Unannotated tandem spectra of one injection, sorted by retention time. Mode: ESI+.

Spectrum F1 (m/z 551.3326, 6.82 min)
104.1036 : 2%
155.0044 : 4%
173.0127 : 3%
184.0660 : 6%
186.0821 : 2%
287.1328 : 1%
367.3047 : 13%
368.3065 : 5%
380.2973 : 3%
465.2275 : 2%
489.2735 : 1%
506.3391 : 2%
524.3504 : 1%
551.3328 : 100%

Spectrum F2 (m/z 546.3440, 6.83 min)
104.1061 : 25%
121.0629 : 18%
133.0836 : 27%
146.9791 : 12%
165.0895 : 15%
177.1126 : 12%
209.1146 : 17%
247.2005 : 26%
291.2267 : 25%
341.2979 : 25%
487.2712 : 100%
488.2736 : 22%
529.3642 : 9%
546.3416 : 14%

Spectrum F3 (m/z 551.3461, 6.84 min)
106.0475 : 1%
135.1142 : 1%
155.0068 : 4%
173.0179 : 3%
184.0709 : 4%
186.0823 : 1%
293.2776 : 2%
334.3040 : 1%
367.3155 : 19%
368.3179 : 6%
369.3191 : 1%
380.3098 : 3%
465.2348 : 1%
551.3466 : 100%

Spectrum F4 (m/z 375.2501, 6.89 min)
111.0420 : 3%
127.0353 : 3%
128.0440 : 3%
163.0155 : 3%
184.0703 : 3%
209.0448 : 4%
227.0567 : 7%
245.0699 : 10%
249.1087 : 5%
250.1641 : 3%
288.9738 : 3%
289.1412 : 4%
304.1680 : 3%
375.2491 : 100%

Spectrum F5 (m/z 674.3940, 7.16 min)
124.9933 : 19%
167.0590 : 8%
184.0611 : 100%
185.0650 : 16%
197.1139 : 7%
234.1879 : 9%
304.0693 : 7%
327.0842 : 7%
337.2111 : 9%
361.2474 : 8%
377.1564 : 12%
440.1165 : 7%
503.7101 : 7%
630.7957 : 7%

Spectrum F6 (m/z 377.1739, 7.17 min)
117.0631 : 10%
124.1038 : 10%
133.0624 : 12%
145.0988 : 10%
160.9811 : 11%
192.0498 : 9%
222.1602 : 10%
262.0551 : 9%
264.2607 : 9%
295.8047 : 10%
339.2155 : 9%
349.2258 : 9%
375.2393 : 46%
377.1749 : 100%

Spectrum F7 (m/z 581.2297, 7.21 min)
147.1145 : 28%
179.1023 : 12%
193.1185 : 15%
219.1695 : 28%
339.2192 : 12%
346.1684 : 21%
393.0782 : 87%
394.0801 : 19%
466.2267 : 13%
469.1072 : 18%
525.1685 : 45%
526.1678 : 17%
579.4070 : 14%
581.2300 : 100%

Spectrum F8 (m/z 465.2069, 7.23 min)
161.0851 : 3%
184.0607 : 2%
232.0755 : 2%
294.2972 : 6%
309.1021 : 4%
327.7386 : 2%
339.2064 : 2%
339.2705 : 3%
409.1478 : 17%
409.1962 : 3%
410.1492 : 4%
463.1935 : 4%
463.2743 : 5%
465.2068 : 100%

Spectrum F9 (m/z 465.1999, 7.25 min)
81.1086 : 2%
102.0872 : 2%
187.9983 : 2%
202.9928 : 4%
292.2700 : 4%
294.2908 : 6%
295.2990 : 4%
309.0981 : 6%
379.1266 : 2%
409.1392 : 14%
410.1418 : 6%
463.1834 : 3%
463.2674 : 7%
465.1988 : 100%

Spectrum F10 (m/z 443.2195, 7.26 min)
123.1044 : 9%
175.0018 : 59%
176.0020 : 8%
231.0592 : 21%
232.0597 : 8%
275.0453 : 25%
331.1032 : 100%
332.1064 : 17%
333.1088 : 8%
337.1779 : 8%
387.1672 : 17%
388.1634 : 10%
389.1562 : 7%
441.2038 : 7%

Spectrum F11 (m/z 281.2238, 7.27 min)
77.0646 : 13%
91.0480 : 11%
93.0665 : 12%
97.0605 : 11%
105.0261 : 10%
107.0776 : 12%
110.0949 : 10%
121.0188 : 17%
135.1027 : 19%
149.0108 : 100%
149.1171 : 15%
150.0128 : 21%
156.8767 : 21%
240.0083 : 12%

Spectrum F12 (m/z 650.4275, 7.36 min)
124.9977 : 4%
184.0702 : 100%
185.0721 : 8%
216.1547 : 10%
339.2843 : 6%
350.2631 : 4%
650.4210 : 12%

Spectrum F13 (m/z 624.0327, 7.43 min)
184.0737 : 6%
393.9700 : 4%
475.9928 : 5%
477.9883 : 6%
540.0054 : 17%
558.0170 : 6%
622.0287 : 100%

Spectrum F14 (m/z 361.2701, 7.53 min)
74.0796 : 10%
122.0607 : 8%
152.0536 : 9%
172.9527 : 8%
173.1279 : 9%
196.1786 : 8%
209.9629 : 10%
257.2258 : 12%
272.0176 : 9%
324.3595 : 14%
325.3708 : 10%
332.1176 : 9%
359.2522 : 9%
361.2702 : 100%

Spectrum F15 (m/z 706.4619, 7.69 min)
184.0732 : 100%
185.0749 : 12%
706.4584 : 11%

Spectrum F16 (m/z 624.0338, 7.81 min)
477.9883 : 7%
540.0057 : 12%
558.0145 : 5%
622.0288 : 100%

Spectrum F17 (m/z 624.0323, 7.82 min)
393.9695 : 4%
477.9878 : 6%
540.0063 : 14%
558.0161 : 5%
622.0282 : 100%

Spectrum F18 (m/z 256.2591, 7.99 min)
99.9700 : 11%
102.0878 : 14%
115.9635 : 12%
116.1066 : 17%
130.1176 : 11%
135.9669 : 11%
142.1562 : 12%
157.9721 : 13%
158.9843 : 18%
160.9754 : 22%
161.0158 : 11%
166.9831 : 11%
167.1416 : 11%
256.2577 : 100%

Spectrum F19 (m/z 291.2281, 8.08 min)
97.9416 : 8%
115.9653 : 14%
132.9814 : 7%
155.1113 : 7%
164.1133 : 8%
172.9506 : 7%
179.1048 : 100%
180.1115 : 20%
207.0271 : 7%
225.9960 : 7%
235.1696 : 10%
245.1452 : 8%
247.9761 : 10%
291.2296 : 8%

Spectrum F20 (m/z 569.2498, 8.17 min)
125.0012 : 14%
133.0871 : 16%
184.0723 : 26%
254.1363 : 15%
258.1958 : 13%
266.8462 : 14%
267.1158 : 14%
283.1278 : 15%
365.2460 : 14%
408.3059 : 13%
419.1799 : 18%
435.1893 : 18%
548.4586 : 15%
569.2490 : 100%

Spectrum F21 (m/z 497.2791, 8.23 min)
137.1321 : 8%
184.0741 : 39%
251.1324 : 10%
258.1166 : 8%
258.9988 : 9%
286.9655 : 10%
296.8879 : 8%
309.1222 : 8%
362.9339 : 12%
441.2144 : 27%
442.2202 : 19%
443.2076 : 9%
495.2696 : 9%
497.2767 : 100%

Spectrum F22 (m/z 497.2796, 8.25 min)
104.1088 : 8%
139.0733 : 7%
183.9962 : 8%
184.0725 : 19%
205.0813 : 8%
209.0083 : 8%
253.0513 : 17%
322.2134 : 8%
325.9995 : 8%
363.2029 : 8%
441.2166 : 15%
442.2190 : 17%
453.2275 : 9%
497.2788 : 100%

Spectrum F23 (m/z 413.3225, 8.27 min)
124.9976 : 8%
137.0969 : 10%
162.9485 : 6%
177.1156 : 6%
180.9589 : 7%
184.0712 : 8%
313.1993 : 6%
319.1900 : 9%
321.2104 : 19%
337.2013 : 9%
339.2219 : 21%
340.2285 : 6%
357.2325 : 15%
413.3225 : 100%

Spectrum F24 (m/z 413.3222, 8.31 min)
119.0881 : 12%
163.0153 : 17%
184.0736 : 15%
209.0164 : 12%
301.1425 : 18%
302.2542 : 12%
319.1923 : 12%
321.2118 : 12%
325.3387 : 14%
337.2036 : 17%
339.2209 : 22%
347.9920 : 12%
357.2239 : 17%
413.3203 : 100%

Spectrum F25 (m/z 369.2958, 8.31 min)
114.0916 : 22%
116.0640 : 14%
174.9899 : 15%
179.1851 : 16%
223.0916 : 14%
234.0538 : 16%
257.1653 : 19%
259.8979 : 16%
269.7995 : 16%
277.2024 : 16%
301.1425 : 14%
317.2013 : 14%
340.2229 : 14%
369.2963 : 100%

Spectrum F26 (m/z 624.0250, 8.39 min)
477.9808 : 7%
539.9976 : 12%
558.0070 : 6%
622.0206 : 100%

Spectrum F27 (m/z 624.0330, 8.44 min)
475.9907 : 4%
477.9879 : 9%
540.0062 : 14%
558.0164 : 6%
622.0288 : 100%

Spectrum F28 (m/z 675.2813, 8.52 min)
118.0901 : 5%
138.0599 : 5%
175.0925 : 5%
181.0847 : 5%
184.0730 : 15%
289.0918 : 5%
314.2791 : 5%
365.2583 : 5%
367.1989 : 5%
394.2074 : 6%
409.1739 : 15%
411.2678 : 5%
504.3717 : 5%
675.2811 : 100%

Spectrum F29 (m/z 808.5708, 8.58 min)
146.9803 : 54%
184.0709 : 100%
185.0746 : 5%
603.5245 : 16%
604.5297 : 7%
625.5062 : 35%
626.5108 : 15%
627.5065 : 6%
749.5001 : 32%
750.5026 : 17%
808.5693 : 45%

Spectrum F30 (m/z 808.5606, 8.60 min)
146.9778 : 100%
184.0684 : 69%
265.2479 : 4%
603.5171 : 27%
604.5211 : 12%
625.4992 : 52%
626.5016 : 25%
627.5084 : 8%
749.4882 : 48%
750.4916 : 25%
751.4941 : 7%
808.5600 : 73%

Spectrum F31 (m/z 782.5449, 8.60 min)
146.9779 : 32%
184.0688 : 100%
577.5015 : 9%
599.4835 : 15%
600.4863 : 7%
723.4712 : 15%
724.4732 : 7%
782.5436 : 17%

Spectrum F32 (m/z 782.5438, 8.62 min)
146.9780 : 36%
184.0685 : 100%
577.5010 : 12%
599.4830 : 17%
600.4853 : 7%
723.4708 : 17%
724.4741 : 8%
782.5431 : 19%

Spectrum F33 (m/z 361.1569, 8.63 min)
130.9969 : 63%
140.9819 : 67%
142.9971 : 50%
153.0171 : 39%
154.9951 : 42%
164.9897 : 40%
166.9948 : 100%
168.9897 : 49%
174.9852 : 40%
178.9942 : 42%
182.9908 : 49%
185.0053 : 57%
203.0279 : 41%
223.0220 : 38%

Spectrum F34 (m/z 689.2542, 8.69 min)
142.0294 : 15%
181.0271 : 16%
184.0727 : 30%
331.1850 : 17%
337.2135 : 16%
339.2214 : 16%
357.2386 : 29%
409.1756 : 15%
455.1354 : 25%
478.3175 : 16%
504.3486 : 15%
565.2121 : 21%
643.2502 : 100%
644.2548 : 34%

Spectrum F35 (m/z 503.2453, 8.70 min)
119.0830 : 13%
129.0662 : 14%
133.0621 : 31%
147.0777 : 12%
171.1119 : 13%
175.0118 : 34%
227.0425 : 29%
257.0517 : 29%
283.1029 : 35%
284.1097 : 13%
313.1135 : 100%
314.1158 : 29%
447.1827 : 22%
448.1884 : 15%

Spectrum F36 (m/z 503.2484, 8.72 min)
119.0841 : 12%
133.0629 : 23%
171.1137 : 33%
175.0142 : 19%
227.0428 : 74%
231.0732 : 7%
257.0548 : 28%
283.1048 : 28%
313.1151 : 100%
314.1200 : 22%
369.1762 : 11%
391.1277 : 11%
447.1884 : 39%
448.1936 : 10%

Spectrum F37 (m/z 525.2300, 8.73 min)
95.0847 : 2%
104.1051 : 4%
116.9852 : 2%
175.0193 : 3%
184.0671 : 4%
282.2755 : 2%
287.2330 : 2%
316.1079 : 2%
339.2869 : 4%
341.3005 : 3%
354.3273 : 2%
391.1551 : 4%
510.4186 : 3%
525.2310 : 100%

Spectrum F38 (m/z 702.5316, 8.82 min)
184.0716 : 58%
185.0748 : 16%
229.0724 : 11%
230.0572 : 11%
247.2417 : 12%
265.2578 : 17%
266.2815 : 21%
282.2697 : 11%
283.2685 : 14%
313.2690 : 16%
339.2854 : 100%
340.2895 : 24%
364.2540 : 18%
564.5346 : 12%

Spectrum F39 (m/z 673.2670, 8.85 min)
109.1048 : 5%
119.0880 : 5%
184.0776 : 11%
186.0208 : 5%
227.1806 : 5%
251.0468 : 5%
324.1030 : 7%
361.2697 : 6%
393.3276 : 5%
529.1367 : 5%
585.8849 : 5%
634.3055 : 5%
653.2800 : 6%
673.2663 : 100%

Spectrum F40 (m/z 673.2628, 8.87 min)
125.0412 : 12%
125.0612 : 9%
184.0730 : 27%
193.1225 : 9%
195.1165 : 10%
221.0831 : 10%
321.2357 : 9%
397.3351 : 9%
419.2267 : 10%
502.7655 : 9%
505.3718 : 9%
614.1476 : 10%
621.0833 : 12%
673.2685 : 100%

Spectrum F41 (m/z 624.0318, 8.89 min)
393.9709 : 5%
475.9913 : 6%
477.9890 : 6%
540.0046 : 16%
558.0159 : 5%
622.0282 : 100%

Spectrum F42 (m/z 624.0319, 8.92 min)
477.9894 : 5%
540.0044 : 13%
558.0178 : 6%
622.0284 : 100%

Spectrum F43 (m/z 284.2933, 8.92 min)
97.0653 : 12%
115.1023 : 11%
115.9635 : 11%
118.9664 : 12%
121.1006 : 16%
159.0817 : 13%
186.0586 : 14%
192.8745 : 15%
211.8883 : 12%
219.8935 : 13%
228.8996 : 15%
233.8955 : 19%
282.2754 : 12%
284.2925 : 100%

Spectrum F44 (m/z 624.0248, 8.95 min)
393.9648 : 5%
455.9833 : 5%
477.9812 : 7%
539.9998 : 16%
558.0082 : 5%
622.0212 : 100%

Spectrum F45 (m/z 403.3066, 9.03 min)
115.9631 : 6%
132.9888 : 8%
142.0789 : 7%
162.9684 : 6%
171.1335 : 10%
217.8589 : 6%
227.1238 : 7%
229.9183 : 6%
275.0648 : 7%
297.2256 : 8%
306.9750 : 6%
360.1836 : 8%
401.2838 : 7%
403.3072 : 100%

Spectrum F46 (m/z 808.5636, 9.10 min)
146.9788 : 100%
184.0690 : 71%
185.0721 : 5%
265.2457 : 5%
603.5191 : 24%
604.5201 : 16%
625.4999 : 61%
626.5043 : 27%
627.5068 : 9%
629.4611 : 8%
749.4904 : 53%
750.4905 : 27%
753.4483 : 5%
808.5627 : 60%

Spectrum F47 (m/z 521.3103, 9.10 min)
104.1060 : 5%
184.0718 : 6%
193.0869 : 3%
199.1167 : 3%
231.8368 : 3%
335.1525 : 3%
345.1176 : 3%
403.1916 : 4%
460.3402 : 3%
464.2491 : 3%
465.2431 : 4%
519.3589 : 3%
519.3967 : 7%
521.3110 : 100%

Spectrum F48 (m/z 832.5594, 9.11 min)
129.0734 : 7%
146.9784 : 22%
157.0963 : 7%
184.0683 : 100%
184.0966 : 8%
185.0725 : 10%
339.2793 : 8%
521.3091 : 8%
649.5062 : 13%
650.4904 : 8%
652.5656 : 7%
775.4243 : 8%
776.5782 : 10%
830.5244 : 7%

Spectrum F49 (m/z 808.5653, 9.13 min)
146.9787 : 29%
184.0699 : 100%
185.0736 : 6%
467.2437 : 4%
603.5229 : 13%
604.5270 : 4%
625.5001 : 28%
626.5060 : 7%
749.4921 : 15%
750.4951 : 7%
753.4566 : 4%
808.5638 : 30%

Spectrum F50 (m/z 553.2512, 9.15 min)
173.0089 : 7%
226.0537 : 7%
255.1304 : 7%
335.2049 : 9%
419.1801 : 14%
420.1824 : 7%
421.4446 : 7%
426.3556 : 9%
427.2919 : 7%
443.2827 : 7%
504.3391 : 8%
506.3583 : 7%
507.3555 : 8%
553.2512 : 100%

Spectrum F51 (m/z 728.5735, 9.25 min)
109.1061 : 15%
184.0755 : 55%
263.2448 : 10%
285.0274 : 14%
294.3278 : 13%
308.3041 : 12%
337.2808 : 100%
338.2835 : 11%
339.2954 : 82%
340.2995 : 26%
390.2852 : 14%
392.3012 : 16%
506.3790 : 12%
589.5594 : 19%

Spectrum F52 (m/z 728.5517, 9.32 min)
155.0058 : 17%
184.0719 : 67%
263.2317 : 18%
292.1498 : 16%
337.2713 : 82%
338.2708 : 18%
339.2864 : 100%
340.2915 : 16%
365.3068 : 25%
390.2726 : 27%
392.2904 : 22%
466.3412 : 15%
587.5359 : 19%
590.5493 : 15%

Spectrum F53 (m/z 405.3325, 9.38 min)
133.9774 : 11%
163.0753 : 12%
169.0769 : 11%
181.0791 : 12%
184.0744 : 89%
238.1187 : 10%
253.7435 : 11%
264.2652 : 24%
265.0858 : 11%
265.2709 : 12%
298.1866 : 11%
321.2103 : 13%
339.2184 : 27%
405.3313 : 100%

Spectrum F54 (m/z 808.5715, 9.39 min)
146.9806 : 100%
184.0714 : 67%
185.0739 : 6%
603.5275 : 25%
604.5291 : 14%
625.5082 : 59%
626.5097 : 23%
627.4482 : 6%
627.5205 : 9%
749.4986 : 46%
750.5002 : 24%
751.4412 : 8%
751.5078 : 6%
808.5714 : 63%

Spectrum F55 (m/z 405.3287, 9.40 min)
124.9998 : 15%
133.9689 : 18%
184.0714 : 100%
235.9585 : 13%
262.2502 : 17%
264.2639 : 46%
276.0948 : 14%
287.9748 : 14%
320.0715 : 14%
321.2011 : 17%
339.2131 : 21%
361.3224 : 18%
386.2394 : 14%
405.3233 : 59%

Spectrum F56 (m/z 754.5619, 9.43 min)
137.1288 : 11%
184.0711 : 85%
204.1805 : 9%
279.2579 : 11%
287.2358 : 9%
294.3185 : 10%
307.2951 : 13%
308.2960 : 10%
361.2676 : 45%
362.2690 : 12%
363.2827 : 100%
364.2892 : 19%
392.2866 : 20%
611.5453 : 10%

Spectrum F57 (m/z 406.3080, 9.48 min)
124.9927 : 15%
126.9714 : 7%
157.0049 : 11%
158.9925 : 7%
170.9891 : 11%
184.0632 : 100%
185.0006 : 6%
185.0663 : 9%
188.1452 : 8%
188.9991 : 7%
264.2546 : 36%
265.2595 : 14%
327.2245 : 9%
360.3051 : 22%

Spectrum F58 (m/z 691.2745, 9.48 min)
117.0644 : 9%
149.0896 : 9%
184.0617 : 29%
204.0771 : 18%
229.1473 : 9%
265.2488 : 11%
271.0962 : 10%
299.1055 : 10%
324.1826 : 11%
335.1609 : 11%
342.1805 : 12%
621.9965 : 9%
688.3621 : 9%
691.2748 : 100%

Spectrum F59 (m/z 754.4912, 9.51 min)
107.0743 : 14%
135.1014 : 9%
184.0532 : 100%
294.2840 : 12%
307.2619 : 9%
361.2329 : 53%
362.2390 : 9%
363.2502 : 76%
364.2505 : 15%
392.2499 : 31%
393.2529 : 13%
614.4926 : 9%
621.2468 : 13%
643.2184 : 17%

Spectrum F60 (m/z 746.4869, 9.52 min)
95.0751 : 4%
124.0749 : 4%
184.0540 : 100%
185.0558 : 15%
293.1732 : 6%
308.2578 : 6%
339.2493 : 5%
603.4621 : 9%
605.4833 : 17%
606.4875 : 10%
607.4952 : 5%

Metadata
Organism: Homo sapiens
Instrument: maXis
Material: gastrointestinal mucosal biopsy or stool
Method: organic extract, maXis
Data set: Human dataset
Accession: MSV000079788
